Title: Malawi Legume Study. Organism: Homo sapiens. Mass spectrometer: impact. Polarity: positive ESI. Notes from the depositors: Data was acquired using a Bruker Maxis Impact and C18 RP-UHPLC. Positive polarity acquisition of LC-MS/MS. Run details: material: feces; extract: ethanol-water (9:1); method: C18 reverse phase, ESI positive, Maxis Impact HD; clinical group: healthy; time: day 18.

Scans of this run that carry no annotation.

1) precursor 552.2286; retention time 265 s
**TOP [above 60% of base peak]** 529.2141
**HIGH [25-60%]** 89.0613; 102.0675; 188.1009; 413.2364; 511.1984; 530.2149; 531.2256
**MID [5-25%]** 80.0576; 133.0851; 144.0796; 146.0876; 166.0887; 177.1118; 199.0936; 395.2308; 414.2393; 449.2516

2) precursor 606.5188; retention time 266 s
**TOP [above 60% of base peak]** 89.0613; 102.0683; 133.0851
**HIGH [25-60%]** 124.0800; 168.1070; 177.1105; 221.1360
**MID [5-25%]** 80.0586; 134.0917; 144.0752; 146.0928; 155.1006; 164.0986; 190.1187; 232.1298; 243.1479; 254.1427; 603.2486

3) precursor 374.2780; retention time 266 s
**TOP [above 60% of base peak]** 355.2639
**MID [5-25%]** 122.0250; 123.1161; 133.1010; 159.1189; 171.1149; 175.1484; 186.9595; 189.1264; 213.1608; 216.9422; 217.1667; 255.2246; 275.2014; 276.8961; 318.9930; 337.7667; 357.2676

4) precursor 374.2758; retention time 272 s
**TOP [above 60% of base peak]** 355.2617
**HIGH [25-60%]** 356.2647
**MID [5-25%]** 145.1006; 159.1147; 199.1463; 213.1610; 227.1782; 239.1770; 245.1518; 254.2016; 337.2509; 374.2742
**LOW [below 5%]** 171.1154; 173.1326; 185.1314; 247.1661; 273.1818; 357.2699

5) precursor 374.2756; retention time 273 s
**TOP [above 60% of base peak]** 355.2617
**HIGH [25-60%]** 356.2651
**MID [5-25%]** 199.1471; 213.1621; 239.1777; 245.1514; 374.2760
**LOW [below 5%]** 145.1005; 159.1154; 185.1310; 227.1777; 254.2018; 273.1834; 337.2513; 357.2685

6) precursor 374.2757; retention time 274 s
**TOP [above 60% of base peak]** 355.2607
**HIGH [25-60%]** 356.2638
**MID [5-25%]** 145.0995; 199.1463; 213.1623; 239.1774; 245.1522; 254.2010; 337.2498; 374.2745
**LOW [below 5%]** 157.0990; 159.1155; 171.1147; 185.1321; 227.1771; 273.1835; 319.2393; 357.2683

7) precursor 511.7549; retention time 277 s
**TOP [above 60% of base peak]** 500.2454
**HIGH [25-60%]** 500.7468
**MID [5-25%]** 279.0369; 425.0952; 481.0842; 491.2469; 491.7423; 501.2482; 501.7498; 511.7498
**LOW [below 5%]** 85.0304; 181.0265; 189.1593; 203.0199; 219.0143; 237.0279; 261.0291; 482.0826

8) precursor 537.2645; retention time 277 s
**TOP [above 60% of base peak]** 500.2545; 500.7520
**MID [5-25%]** 133.1010; 172.9928; 219.0200; 271.0598; 279.0398; 335.0280; 383.3229; 389.1542; 425.0934; 441.3427; 481.0845; 491.2519; 491.7445; 501.2520; 503.9841; 537.2691

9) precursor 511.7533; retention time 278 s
**TOP [above 60% of base peak]** 500.2477
**HIGH [25-60%]** 500.7467
**MID [5-25%]** 85.0310; 219.0171; 237.0209; 261.0253; 279.0362; 280.0579; 293.0184; 395.0496; 425.0999; 481.0865; 491.2401; 491.7420; 501.2510; 501.7450; 502.2415; 511.7541

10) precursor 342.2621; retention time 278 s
**TOP [above 60% of base peak]** 342.2602
**HIGH [25-60%]** 85.0301; 240.2302
**MID [5-25%]** 86.0339; 163.0743; 163.1497; 167.9953; 188.0202; 201.2306; 226.0856; 240.1760; 282.0288; 283.1864; 284.1910; 297.1452; 308.8040; 331.0433; 340.2539

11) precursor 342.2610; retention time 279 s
**TOP [above 60% of base peak]** 342.2626
**HIGH [25-60%]** 85.0301; 240.2303
**MID [5-25%]** 157.0480; 241.2429; 283.1699
**LOW [below 5%]** 89.0589; 109.1028; 121.0995; 163.1440; 181.1606; 220.0766; 240.2934; 242.2369; 281.1664; 290.3468; 298.6813; 299.0659

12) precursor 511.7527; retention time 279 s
**TOP [above 60% of base peak]** 500.2468; 500.7454
**MID [5-25%]** 81.0717; 109.1007; 174.0381; 175.1433; 279.0392; 280.0572; 339.2951; 381.3131; 416.9818; 481.0862; 482.0846; 491.2408; 491.7571; 501.2574; 502.2564; 511.7478

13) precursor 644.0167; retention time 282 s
**TOP [above 60% of base peak]** 156.0532; 535.5394
**HIGH [25-60%]** 80.0581; 158.9910; 168.9207; 205.0154; 216.1479; 225.0943; 255.1511; 272.8266; 335.0569; 366.0457; 376.8151; 387.1384; 400.1112; 559.7383; 585.0578; 609.4405

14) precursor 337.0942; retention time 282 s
**TOP [above 60% of base peak]** 337.0984
**MID [5-25%]** 85.0479; 145.1007; 210.9891; 211.0287; 284.0643; 289.9139; 291.7532; 297.1599; 315.0787; 329.1744; 331.2142; 332.9092
**LOW [below 5%]** 136.9188; 141.9824; 150.9413; 220.9059; 310.9073

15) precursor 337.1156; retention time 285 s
**TOP [above 60% of base peak]** 139.0379; 167.0228; 179.0243; 197.0488; 235.0912; 236.7341; 237.0971; 255.0652; 270.9919; 278.1733; 284.9468; 285.1497; 287.0864; 301.0037; 306.0605; 312.9015; 315.9493; 331.2130

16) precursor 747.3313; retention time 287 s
**TOP [above 60% of base peak]** 299.1362
**HIGH [25-60%]** 300.1368; 461.1904
**MID [5-25%]** 133.0866; 199.0121; 239.0051; 272.8272; 295.3405; 388.7469; 408.2111; 424.3016; 462.1875; 476.7334; 495.7444; 622.0285; 696.3400; 718.9838; 744.3985

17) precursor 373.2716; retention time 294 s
**TOP [above 60% of base peak]** 351.6860; 355.2571; 356.2640
**HIGH [25-60%]** 91.0517; 133.0904; 143.0779; 145.1048; 159.1149; 177.0119; 205.1961; 247.9314; 252.9316; 271.1268; 309.7173; 326.1712; 352.6597; 369.0125; 371.1800

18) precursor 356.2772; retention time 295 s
**TOP [above 60% of base peak]** 356.2741
**HIGH [25-60%]** 85.0337
**MID [5-25%]** 97.1055; 98.1064; 130.9980; 145.0482; 159.1203; 162.9228; 178.1688; 182.9556; 238.9702; 285.0109; 297.2038; 303.1853; 311.9889; 313.0691; 326.8717; 337.9284

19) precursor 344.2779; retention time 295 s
**TOP [above 60% of base peak]** 344.2765
**HIGH [25-60%]** 85.0303
**MID [5-25%]** 285.2021
**LOW [below 5%]** 144.1020; 151.1096; 163.0762; 182.9729; 183.1691; 201.1815; 209.1408; 213.9510; 231.2026; 239.2372; 241.1261; 287.2096; 300.1030; 311.1313; 342.2655

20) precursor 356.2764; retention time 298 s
**TOP [above 60% of base peak]** 356.2784
**HIGH [25-60%]** 85.0300; 297.2064
**MID [5-25%]** 83.0152; 83.0858; 97.1039; 131.0249; 152.9307; 156.0718; 192.0332; 195.1707; 206.9399; 227.9306; 229.2752; 298.1723; 298.2094; 335.0012; 347.2179

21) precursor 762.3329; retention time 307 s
**TOP [above 60% of base peak]** 299.1373; 475.1709
**HIGH [25-60%]** 476.1811
**MID [5-25%]** 184.0753; 239.1163; 241.1307; 300.1382; 457.1560
**LOW [below 5%]** 133.0886; 271.1359; 283.1321; 301.1482; 432.4270; 458.1569; 475.1175; 583.2437; 612.0239; 760.3088

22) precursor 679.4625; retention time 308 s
**TOP [above 60% of base peak]** 679.4601
**LOW [below 5%]** 86.0955; 158.9880; 221.0131; 288.9486; 337.0795; 394.4503; 398.0699; 478.8162; 510.0920; 521.3160; 538.5300; 556.8563; 559.6469; 588.2546; 601.5677; 622.6003; 622.9581

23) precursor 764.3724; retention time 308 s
**TOP [above 60% of base peak]** 299.1359; 475.1708
**MID [5-25%]** 240.1190; 241.1327; 253.1228; 255.1541; 257.1185; 259.1037; 299.2587; 300.1398; 300.2702; 378.2365; 457.1277; 457.1602; 476.1762; 477.1746; 685.2929; 761.3025

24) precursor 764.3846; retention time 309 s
**TOP [above 60% of base peak]** 299.1364; 475.1710
**HIGH [25-60%]** 476.1733
**MID [5-25%]** 241.1353; 242.1306; 269.1271; 271.1366; 299.2510; 300.1441; 390.9914; 457.1330; 473.9146; 475.0430; 475.1269; 477.1664; 478.0519; 714.0038; 761.2866

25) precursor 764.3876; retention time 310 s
**TOP [above 60% of base peak]** 299.1371; 475.1705
**HIGH [25-60%]** 300.1433; 476.1768
**MID [5-25%]** 152.0667; 153.0659; 241.1331; 299.1018; 341.1431; 368.1559; 415.9394; 490.2107; 504.7640; 518.3096; 709.8716; 761.3087; 762.3145; 764.3767

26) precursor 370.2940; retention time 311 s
**TOP [above 60% of base peak]** 370.2902
**HIGH [25-60%]** 85.0311
**MID [5-25%]** 108.0865; 141.0616; 149.0575; 156.9823; 209.1857; 243.2080; 276.9824; 290.0323; 311.2215; 329.0015; 343.9705; 347.4209; 348.1499; 348.7387; 358.2291; 368.2796

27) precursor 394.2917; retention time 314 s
**TOP [above 60% of base peak]** 394.2901
**MID [5-25%]** 85.0258; 138.0914; 191.0268; 273.0905; 337.1030; 362.1891
**LOW [below 5%]** 145.0211; 185.1152; 205.1956; 236.1168; 316.1048; 317.1124; 335.9889; 352.1808; 362.0026; 368.8009; 392.2680

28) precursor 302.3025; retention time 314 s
**TOP [above 60% of base peak]** 302.3047
**MID [5-25%]** 81.0730; 88.0785; 183.0825; 185.0240; 212.9514; 240.2635; 252.9295; 259.8940; 260.9714; 274.9573; 274.9845; 275.0604; 286.1538
**LOW [below 5%]** 77.0081; 178.9894; 294.8659

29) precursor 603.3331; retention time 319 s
**TOP [above 60% of base peak]** 188.0891; 299.2603; 603.3359
**HIGH [25-60%]** 206.0985; 300.2602; 518.2791; 566.3127; 584.3254
**MID [5-25%]** 117.0949; 140.0691; 152.0660; 245.1557; 259.1751; 390.9800; 440.2790; 481.9904; 500.2889; 519.2979

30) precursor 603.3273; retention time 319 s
**TOP [above 60% of base peak]** 299.2546; 518.2896; 603.3340
**HIGH [25-60%]** 188.0892; 300.2604; 566.3099; 584.3138
**MID [5-25%]** 189.0903; 199.0300; 206.1028; 270.9686; 294.0706; 500.2597; 519.2812; 519.3257; 548.2891; 566.2610; 585.3120
